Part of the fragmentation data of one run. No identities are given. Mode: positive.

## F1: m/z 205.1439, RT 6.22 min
strong (>30%): 160.9380 179.0406 188.9469
medium (5-30%): 132.8751 136.9069 146.8981 148.9821 150.9558 162.9193 164.9769

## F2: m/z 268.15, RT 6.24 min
strong (>30%): 211.9824 249.9889 250.9770
medium (5-30%): 140.9521 222.0133 225.9735 231.9762 233.0210 235.9891 237.9321

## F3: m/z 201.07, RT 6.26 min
strong (>30%): 136.9911
medium (5-30%): 92.9471 93.8912 122.8647 128.9925 140.9790 154.9675 159.0534 172.9968 182.9574

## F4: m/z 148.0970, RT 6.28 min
strong (>30%): 106.8928 132.9383
medium (5-30%): 78.8701 104.9373 107.9874 119.9628 121.9873 131.8352

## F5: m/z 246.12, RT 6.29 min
strong (>30%): 204.0319 227.9274
medium (5-30%): 160.1127 176.0252 187.0265 198.9470 200.0142 217.8669 229.0598 230.9468

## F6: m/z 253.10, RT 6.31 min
strong (>30%): 209.9407 234.9362
medium (5-30%): 206.9651 207.9462 216.9574 235.9231
weak (<5%): 188.8903

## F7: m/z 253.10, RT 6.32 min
strong (>30%): 208.0758 210.0915
medium (5-30%): 180.0812 253.0978
weak (<5%): 182.0959 209.0843

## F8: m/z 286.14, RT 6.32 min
strong (>30%): 222.0090 224.0381 239.9362 267.9501
medium (5-30%): 116.9784 226.0385 227.8978 242.0338 257.9400 268.8868

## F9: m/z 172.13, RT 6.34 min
strong (>30%): 123.9953 127.9973 139.9354 153.9525 154.9086
medium (5-30%): 88.9956 90.0480 125.9289 126.9270 143.9127

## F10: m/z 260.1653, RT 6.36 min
strong (>30%): 115.9440 182.9393 241.9466
medium (5-30%): 97.8819 154.8907 156.9421 217.9874 224.9359 231.9943 242.9893

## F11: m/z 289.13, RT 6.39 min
strong (>30%): 270.9763
medium (5-30%): 194.9626 195.9640 214.9673 228.9102 243.0134 246.9374 253.0468 261.0115 271.9097

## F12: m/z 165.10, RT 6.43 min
strong (>30%): 122.9086 146.9257
medium (5-30%): 92.9122 104.8724 118.9011 136.9257
weak (<5%): 91.9826

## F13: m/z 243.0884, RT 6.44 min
strong (>30%): 171.9836 172.9069 198.9395 200.9707 215.9582 225.9556 226.8860
medium (5-30%): 197.8607 202.0168 216.8397

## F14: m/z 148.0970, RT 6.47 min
strong (>30%): 78.8813 106.9478 132.9824
medium (5-30%): 104.9014 107.9230 121.8648 123.1317 131.9675

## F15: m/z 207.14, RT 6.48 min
strong (>30%): 132.8803 151.0438 160.9045 164.9035 188.9648 191.9000
medium (5-30%): 145.0345 163.0670 177.0067 179.0291

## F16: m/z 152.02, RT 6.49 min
strong (>30%): 75.9102 105.9473 107.0799 108.9688 110.0255 124.0501 133.9876 135.0471
medium (5-30%): 87.9944 121.9753

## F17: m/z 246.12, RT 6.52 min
strong (>30%): 204.0723 227.9267
medium (5-30%): 186.1161 186.9767 199.9486 201.9348 202.9570 230.8186
weak (<5%): 217.9893

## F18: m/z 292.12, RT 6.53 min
strong (>30%): 273.9835
medium (5-30%): 217.9247 229.9686 232.0214 246.1553 247.9514 249.9840 260.0510 264.0744 274.9562

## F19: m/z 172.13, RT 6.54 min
strong (>30%): 127.8798 153.9036 155.0090
medium (5-30%): 71.9827 89.0580 89.9516 123.8817 125.9264 130.0473 143.8644

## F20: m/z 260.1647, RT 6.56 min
strong (>30%): 115.9597 156.9140 182.9252 241.9276
medium (5-30%): 97.9268 154.8948 214.0384 218.0244 224.9558 242.9359

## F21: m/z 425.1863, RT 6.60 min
strong (>30%): 377.0654 407.0937
medium (5-30%): 125.9735 335.1199 341.1365 363.3512 379.2407 381.1019 389.1894
weak (<5%): 207.1743

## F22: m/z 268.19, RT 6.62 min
strong (>30%): 236.8871 249.9849
medium (5-30%): 207.9338 208.8875 221.9967 233.0251 237.9184 251.0009
weak (<5%): 205.9856 235.8886

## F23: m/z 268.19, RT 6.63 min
strong (>30%): 209.0455 227.0562 237.0405
medium (5-30%): 80.9710 101.9774 181.0485 208.0775 235.7689 250.0717 250.8802

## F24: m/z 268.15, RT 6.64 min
strong (>30%): 236.9268 249.9777 250.8986
medium (5-30%): 208.0067 208.8596 221.9403 236.0127
weak (<5%): 232.9583 237.9960 240.0314

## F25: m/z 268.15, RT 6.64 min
strong (>30%): 227.0562 237.0408
medium (5-30%): 56.0280 66.0761 177.8060 181.0515 209.0449 220.1653 232.9989 250.0736

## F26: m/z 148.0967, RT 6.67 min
strong (>30%): 122.8985 131.8680
medium (5-30%): 104.9019 106.9652 107.9153 116.9476 121.9167 132.8915

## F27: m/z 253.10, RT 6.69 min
strong (>30%): 209.9286 235.0036
medium (5-30%): 166.9324 206.9928 207.9221 220.8982 235.8618

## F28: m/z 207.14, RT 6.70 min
strong (>30%): 128.9673 178.9689 188.9491
medium (5-30%): 136.9625 149.0263 151.0091 160.9202 165.0898 171.0417 191.9180

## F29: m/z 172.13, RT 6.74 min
strong (>30%): 153.9404
medium (5-30%): 85.9009 108.8692 125.9663 143.9266 154.9274
weak (<5%): 89.9643

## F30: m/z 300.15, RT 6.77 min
strong (>30%): 282.0721
medium (5-30%): 230.0075 240.0524 254.0718 255.9921 257.9325 268.0836 272.0164 283.0520 284.9868

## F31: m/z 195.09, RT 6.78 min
strong (>30%): 148.8632 166.9309 176.8867
medium (5-30%): 107.0375 132.9595 134.9165 137.0103 138.9021 152.9064 163.0386

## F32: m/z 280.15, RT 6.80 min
strong (>30%): 235.0128 261.9184
medium (5-30%): 217.9274 220.0288 234.0377 236.0661 236.9972 248.0644 251.8679 262.9695

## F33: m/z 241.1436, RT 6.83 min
strong (>30%): 185.9321 187.0915 197.0980 214.9839 225.0307 228.0389
medium (5-30%): 182.8412 199.1179 200.2297 201.0625

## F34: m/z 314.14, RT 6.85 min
strong (>30%): 268.0252 296.0092
medium (5-30%): 174.0579 241.1395 258.0108 269.9792 278.1052 282.0331 297.0168 299.1146

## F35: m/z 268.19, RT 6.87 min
strong (>30%): 249.8912
medium (5-30%): 206.9171 236.8905 250.8643
weak (<5%): 222.0449

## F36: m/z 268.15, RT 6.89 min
strong (>30%): 249.9620
medium (5-30%): 206.9237 222.0669 236.9327 250.9333

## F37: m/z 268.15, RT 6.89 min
strong (>30%): 207.0636
medium (5-30%): 206.0605 227.0578 237.0424

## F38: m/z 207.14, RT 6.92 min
strong (>30%): 128.9293
medium (5-30%): 100.9309 131.8281 136.8634 170.9771 174.8575 178.9277 188.9650
weak (<5%): 160.9806

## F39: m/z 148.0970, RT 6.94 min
strong (>30%): 104.8696 107.0401 108.0018 121.8740 131.9766
medium (5-30%): 91.0315 109.0007 118.1513 122.9741 133.0307

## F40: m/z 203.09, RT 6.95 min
strong (>30%): 156.8257 184.9164
medium (5-30%): 127.0239 145.9265 146.8334 158.9297 160.0749 161.0620 175.0630

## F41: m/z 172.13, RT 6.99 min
strong (>30%): 87.8639 127.8403 153.9454 154.9379
medium (5-30%): 88.9084 90.0541 111.9863 126.0805 129.8759 143.9316

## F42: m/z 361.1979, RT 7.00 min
strong (>30%): 298.9753 343.0032
medium (5-30%): 285.1615 315.1140 316.9466 325.1624 326.0731 329.0419 333.0802 343.9025

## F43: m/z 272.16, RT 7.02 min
strong (>30%): 166.9245 253.9339
medium (5-30%): 87.9811 141.9890 157.9627 160.1186 182.9272 225.9595 227.8134 257.0371

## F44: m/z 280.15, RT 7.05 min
strong (>30%): 261.9283
medium (5-30%): 219.9842 233.9789 235.0798 235.9312 247.9951 251.8979 263.0707
weak (<5%): 238.1533 244.0691

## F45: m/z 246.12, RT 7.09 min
strong (>30%): 181.8894 200.0093 227.9588
medium (5-30%): 185.9980 204.0185 218.0010 228.9507 231.0167

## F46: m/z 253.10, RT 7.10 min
strong (>30%): 209.9787 234.9245
medium (5-30%): 166.8985 189.0467 196.9996 206.9848 208.9907 217.0797 225.0592 235.9532

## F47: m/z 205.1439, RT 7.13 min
strong (>30%): 128.9517 164.9933 188.8918
medium (5-30%): 131.8233 136.8755 146.8427 149.0072 161.0431 175.0309 178.9712

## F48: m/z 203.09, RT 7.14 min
strong (>30%): 156.9129 174.9230 184.9675
medium (5-30%): 126.9081 133.0235 146.9991 159.0349 160.8442
weak (<5%): 121.0580 130.8521

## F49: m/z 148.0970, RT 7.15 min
strong (>30%): 131.9498
medium (5-30%): 103.8652 104.9393 107.0256 107.9303 118.0113 122.0207 122.9522 133.0013

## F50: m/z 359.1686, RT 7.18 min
strong (>30%): 285.0393 298.9225 343.0543 343.8991
medium (5-30%): 297.1159 314.9255 317.0373 324.9866 329.0484
weak (<5%): 289.1142

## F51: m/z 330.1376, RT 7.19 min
strong (>30%): 273.0686 285.0753 312.9668
medium (5-30%): 253.0498 271.0568 287.0930 295.0302 303.0886 314.1451 316.0577

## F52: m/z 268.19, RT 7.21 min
strong (>30%): 250.0217 250.9325
medium (5-30%): 190.9889 204.0865 208.0329 222.0328 231.9840 233.0367 235.9312 239.9532

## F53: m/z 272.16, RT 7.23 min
strong (>30%): 152.8629 166.9194 183.0193 209.0034 226.0046 244.0391 253.9910 255.0701
medium (5-30%): 87.9737 229.9289

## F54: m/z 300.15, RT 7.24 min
strong (>30%): 281.9917 283.0211
medium (5-30%): 236.9165 240.0683 254.0734 256.0705 264.0097 265.2279 272.0960 285.1572

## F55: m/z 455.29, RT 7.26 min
strong (>30%): 455.2903
medium (5-30%): 113.1351 114.9424 117.0541 124.9271 144.0037 152.1770 205.1071 315.0821
weak (<5%): 324.0484

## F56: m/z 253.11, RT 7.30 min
strong (>30%): 234.9718
medium (5-30%): 188.9752 192.9489 206.9838 210.0222 216.9637 235.9306
weak (<5%): 171.0577 196.9831 209.0000

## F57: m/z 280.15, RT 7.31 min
strong (>30%): 233.9548 247.9975 251.9211 261.9398
medium (5-30%): 220.0627 223.8692 237.0206 237.8117 252.9538 262.9750

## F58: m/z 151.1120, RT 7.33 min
strong (>30%): 108.9768 124.9538 135.0119
medium (5-30%): 80.9754 83.9517 94.9686 107.0809 111.0370 120.8997 135.9373

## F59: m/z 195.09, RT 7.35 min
strong (>30%): 137.9739 176.9126
medium (5-30%): 124.9753 135.0241 136.8470 148.9245 152.8639 163.0157 167.1434 177.9404

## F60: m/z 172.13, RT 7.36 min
strong (>30%): 125.9944 127.9670 139.9331 153.9626 154.9577
medium (5-30%): 87.9720 88.9630 90.0212 129.8544 144.1215

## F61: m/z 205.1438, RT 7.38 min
strong (>30%): 188.9883
medium (5-30%): 129.0277 146.9355 149.0658 151.0240 161.0161 164.9246 174.8808 179.1348 192.0109

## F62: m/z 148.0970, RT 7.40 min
strong (>30%): 106.9063 107.9292 132.0002
medium (5-30%): 78.9269 91.0031 104.9073 109.1097 121.9585 122.8675 132.8267

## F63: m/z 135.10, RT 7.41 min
strong (>30%): 106.9785 118.8365
medium (5-30%): 72.9640 86.9664 92.8734 117.0000 124.8848
weak (<5%): 102.9167

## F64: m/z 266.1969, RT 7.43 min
strong (>30%): 249.9548 250.9020
medium (5-30%): 159.0098 204.0562 215.0015 221.9684 232.0195 232.9731 236.0361 239.0745

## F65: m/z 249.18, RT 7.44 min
strong (>30%): 230.9787
medium (5-30%): 174.8929 188.9185 192.9442 203.0276 207.0140 216.9046 221.1156 232.0418 234.0751

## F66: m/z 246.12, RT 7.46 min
strong (>30%): 228.0582
medium (5-30%): 172.8860 174.9890 200.0378 202.0771 204.0300 213.9904 216.9790 218.0841
weak (<5%): 231.1324

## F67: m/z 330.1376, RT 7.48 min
strong (>30%): 313.0678
medium (5-30%): 259.1347 267.1833 272.1679 273.0828 275.1163 285.0999 286.9727 303.0954 314.0367

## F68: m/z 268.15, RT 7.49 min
strong (>30%): 250.0216 250.9403
medium (5-30%): 166.9125 193.0879 222.0116 223.0800 232.8589 236.0094 239.1160 239.9070

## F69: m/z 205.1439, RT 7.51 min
strong (>30%): 178.9557 188.9568
medium (5-30%): 129.0689 132.9844 147.0390 148.9012 151.0259 160.8867 175.0242 191.8784

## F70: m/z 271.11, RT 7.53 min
strong (>30%): 208.9775 252.9623
medium (5-30%): 224.9508
weak (<5%): 225.8954

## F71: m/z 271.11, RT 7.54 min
strong (>30%): 209.0836
medium (5-30%): 180.0811 208.0759 224.0708 225.1030 253.0738
weak (<5%): 207.0672

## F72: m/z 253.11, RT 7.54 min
strong (>30%): 234.9818
medium (5-30%): 181.0432 193.0157 197.0718 206.8962 209.0064 210.9768 216.9596 224.9535 236.0434

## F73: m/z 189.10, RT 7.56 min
strong (>30%): 146.9161 161.0196 170.9395
medium (5-30%): 119.1000 130.8993 133.0379 142.9308 145.0322 157.0082 171.9635

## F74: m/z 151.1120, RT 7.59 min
strong (>30%): 93.0318 107.0056 125.0130 135.0404
medium (5-30%): 80.9502 94.9755 96.9503 108.9062 110.9792 136.1211

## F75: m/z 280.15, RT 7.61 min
strong (>30%): 247.9722 262.0684 262.8886
medium (5-30%): 219.9993 224.0241 234.0758 236.9743 238.1195 244.9240 252.0894

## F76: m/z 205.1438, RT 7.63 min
strong (>30%): 161.0670 178.9842 188.9192
medium (5-30%): 133.0369 146.9105 148.9826 150.9445 164.8744 176.9283 191.9103

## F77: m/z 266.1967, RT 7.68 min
strong (>30%): 192.9357 250.0720 250.9765
medium (5-30%): 101.9738 115.9040 204.0627 222.0517 226.0078 231.8984 233.0974

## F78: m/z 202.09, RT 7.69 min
strong (>30%): 155.9259 183.9029
medium (5-30%): 123.9958 138.0359 145.9902 159.9185 173.9164
weak (<5%): 145.0017 187.0743

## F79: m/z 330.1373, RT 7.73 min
strong (>30%): 313.0099
medium (5-30%): 224.8942 259.0246 271.0391 273.0623 277.1539 285.1519 286.9640 295.1001 298.9309

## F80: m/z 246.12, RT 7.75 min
strong (>30%): 190.0246 200.0829 202.0619 203.9541 227.9471
medium (5-30%): 158.9773 214.0361 218.1197 228.9673 231.1353

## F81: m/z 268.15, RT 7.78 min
strong (>30%): 249.9533 250.9233
medium (5-30%): 101.9195 192.9600 221.9548 232.0895 233.0496 235.9794 236.9704 240.0519

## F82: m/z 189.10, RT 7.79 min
strong (>30%): 142.9926 147.0160 160.9630 170.8448
medium (5-30%): 114.8801 128.9643 132.9369 144.9526 156.9353 171.9992

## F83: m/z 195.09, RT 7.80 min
strong (>30%): 137.9221 152.8906 176.9758
medium (5-30%): 133.0253 135.0087 147.0516 148.9358 158.9915 162.9506 166.9602

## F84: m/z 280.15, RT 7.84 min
strong (>30%): 215.9425 247.9731 261.9754 263.0824
medium (5-30%): 219.9085 223.9579 233.9689 235.9066 238.0598 252.0321

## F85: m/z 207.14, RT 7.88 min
strong (>30%): 164.9366 179.0424 189.0082
medium (5-30%): 129.0362 147.0671 149.0170 151.0077 161.0696 174.9550 192.0062

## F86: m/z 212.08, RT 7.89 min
strong (>30%): 133.9201 138.8354
medium (5-30%): 105.8963 166.9392 169.9801 193.9765 194.9700
weak (<5%): 184.0146

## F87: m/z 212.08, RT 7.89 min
strong (>30%): 106.0650 138.9945
medium (5-30%): 138.0100 152.0628 165.0697 167.0856
weak (<5%): 134.0611 170.1035

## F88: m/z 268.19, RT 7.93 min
strong (>30%): 250.0058 250.8917
medium (5-30%): 101.8579 194.0177 221.9250 233.0595
weak (<5%): 232.1743

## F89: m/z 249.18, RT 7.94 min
strong (>30%): 203.0337 230.9801
medium (5-30%): 160.8889 174.9372 188.9314 192.9646 207.0420 213.0152 221.0389
weak (<5%): 173.0175

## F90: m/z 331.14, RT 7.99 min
strong (>30%): 313.0349
medium (5-30%): 161.0989 243.0136 270.9948 273.1051 285.0900 287.1346 294.9159 299.0284 303.0640

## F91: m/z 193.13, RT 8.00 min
strong (>30%): 136.9370 175.0310
medium (5-30%): 117.0497 133.0044 135.9845 146.9007 149.0392 151.0186 160.9546 164.9434

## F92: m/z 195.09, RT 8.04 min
strong (>30%): 134.9173 138.0074 149.0277 153.0217 166.8529 177.0254
medium (5-30%): 124.8423 132.9314 138.9210 152.0308

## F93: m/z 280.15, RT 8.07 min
strong (>30%): 215.9297 247.9181 262.0617 262.9832
medium (5-30%): 211.9838 219.9844 234.0195 235.9793 245.0729 252.0418

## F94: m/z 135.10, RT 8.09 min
strong (>30%): 106.9726
medium (5-30%): 89.9996 92.9802 117.0254

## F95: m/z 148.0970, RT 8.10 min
strong (>30%): 118.0231 122.0081 131.9126 132.9506
medium (5-30%): 74.9163 105.0382 106.9306 108.8791 116.9644 135.0440

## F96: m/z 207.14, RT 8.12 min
strong (>30%): 158.8649 179.0114 189.0287
medium (5-30%): 128.9244 134.8433 147.0098 161.1331 165.0139 174.9796 176.9810

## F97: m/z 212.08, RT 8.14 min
strong (>30%): 138.8439 169.9828 193.9350
medium (5-30%): 118.9794 133.8578 155.9517 165.8593 183.9501 196.9896
weak (<5%): 125.9436

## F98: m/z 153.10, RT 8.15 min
strong (>30%): 68.9501 82.9473 94.9706 134.9198
medium (5-30%): 80.9808 83.9742 97.0093 107.0407 111.0571 124.9759

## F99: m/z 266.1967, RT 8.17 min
strong (>30%): 250.0621 251.0979
medium (5-30%): 214.0821 222.0210 232.1312 232.9019 253.1555
weak (<5%): 191.0062 207.8064 236.0659

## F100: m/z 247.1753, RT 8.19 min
strong (>30%): 193.0033 231.0030
medium (5-30%): 191.9678 203.0115 206.9218 220.9501
weak (<5%): 213.1780

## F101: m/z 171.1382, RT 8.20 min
strong (>30%): 153.9508 154.9224
medium (5-30%): 88.9034 89.9528 126.0075 127.8776 143.8299 157.0148
weak (<5%): 88.0336 136.0293

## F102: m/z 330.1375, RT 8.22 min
strong (>30%): 312.9937
medium (5-30%): 271.0553 285.0901 286.9818 295.0768 299.1427 303.0720 313.9577
weak (<5%): 257.0728 267.0745

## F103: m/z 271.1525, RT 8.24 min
strong (>30%): 186.0200 201.0266 227.0141
medium (5-30%): 113.8607 132.8941 144.9341 165.9294 199.0076 226.0500 253.9793

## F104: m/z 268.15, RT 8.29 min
strong (>30%): 221.9852 250.0114 251.0276
medium (5-30%): 182.0102 225.8540 232.0828 233.0134 236.0346 236.9465 240.1464

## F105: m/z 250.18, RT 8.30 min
strong (>30%): 203.0114 232.0081
medium (5-30%): 189.9793 193.0998 193.9672 203.9791 208.0532 221.9936 232.8022
weak (<5%): 155.8345

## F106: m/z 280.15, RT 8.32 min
strong (>30%): 247.9357 262.0115
medium (5-30%): 142.8732 145.0134 216.0701 220.0029 224.1039 233.9644 252.0700 263.0900

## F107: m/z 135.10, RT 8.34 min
strong (>30%): 93.0846 105.0533 106.8752 117.0696 118.9685
medium (5-30%): 117.9167

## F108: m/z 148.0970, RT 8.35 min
strong (>30%): 121.9243 131.9710 132.8491
medium (5-30%): 83.0349 85.1131 104.8725 106.9126 108.0870 119.9714 121.0699

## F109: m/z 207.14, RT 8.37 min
strong (>30%): 149.0073 165.0739 178.9278 188.9084
medium (5-30%): 128.9844 132.9490 146.9038 150.8410 158.9777 160.9865

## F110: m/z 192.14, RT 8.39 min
strong (>30%): 118.8397 174.0021
medium (5-30%): 156.0314
weak (<5%): 174.8820

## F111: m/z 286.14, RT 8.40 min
strong (>30%): 222.0076 224.0173 267.9367
medium (5-30%): 186.0842 225.8939 240.0025 241.8695 250.8572 258.0099 269.0325

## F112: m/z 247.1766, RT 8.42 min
strong (>30%): 192.9189 202.9386 230.9487
medium (5-30%): 157.0591 174.9072 189.0800 205.0200 206.9986 213.0130 220.9957

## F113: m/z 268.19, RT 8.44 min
strong (>30%): 249.9716 251.0022
medium (5-30%): 115.8993 162.0733 207.9837 222.0842 225.9931 232.0451 232.9317 239.9314

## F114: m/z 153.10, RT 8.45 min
strong (>30%): 94.9785 124.8910 135.0145
medium (5-30%): 83.0305 83.9220 96.9099 107.0278 108.9830 111.0290 136.0629

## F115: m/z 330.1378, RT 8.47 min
strong (>30%): 312.9875 313.8939
medium (5-30%): 231.0701 271.1806 284.9574 286.1366 286.9944 289.0421 295.7745 302.9663

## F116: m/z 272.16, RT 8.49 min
strong (>30%): 186.0381 200.9798 226.9823 253.9715
medium (5-30%): 132.8844 165.9601 198.9618 226.0048 244.0530 255.0645

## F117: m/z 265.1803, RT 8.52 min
strong (>30%): 106.9294 249.9710 250.9664
medium (5-30%): 159.1871 222.0697 224.0907 226.0188 233.1080 239.9105 252.9447

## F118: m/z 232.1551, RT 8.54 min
strong (>30%): 215.9783 216.8604
medium (5-30%): 147.9698 160.0515 175.0675 187.9796 192.0727 198.8535 201.9427 206.0540

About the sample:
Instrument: LTQ Orbitrap XL
Preparation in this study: LC-HRMS/MS on LTQ Orbitrap XL, positive electrospray ionization mode.
Study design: Non-target screening of polar organic contaminants in Swiss wastewater effluent using high resolution MS/MS.
Run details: method: positive mode, LTQ Orbitrap XL; material: wastewater effluent
Data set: Characterising Swiss Wastewater with HR-MS/MS 2014
Keywords: Wastewater effluent
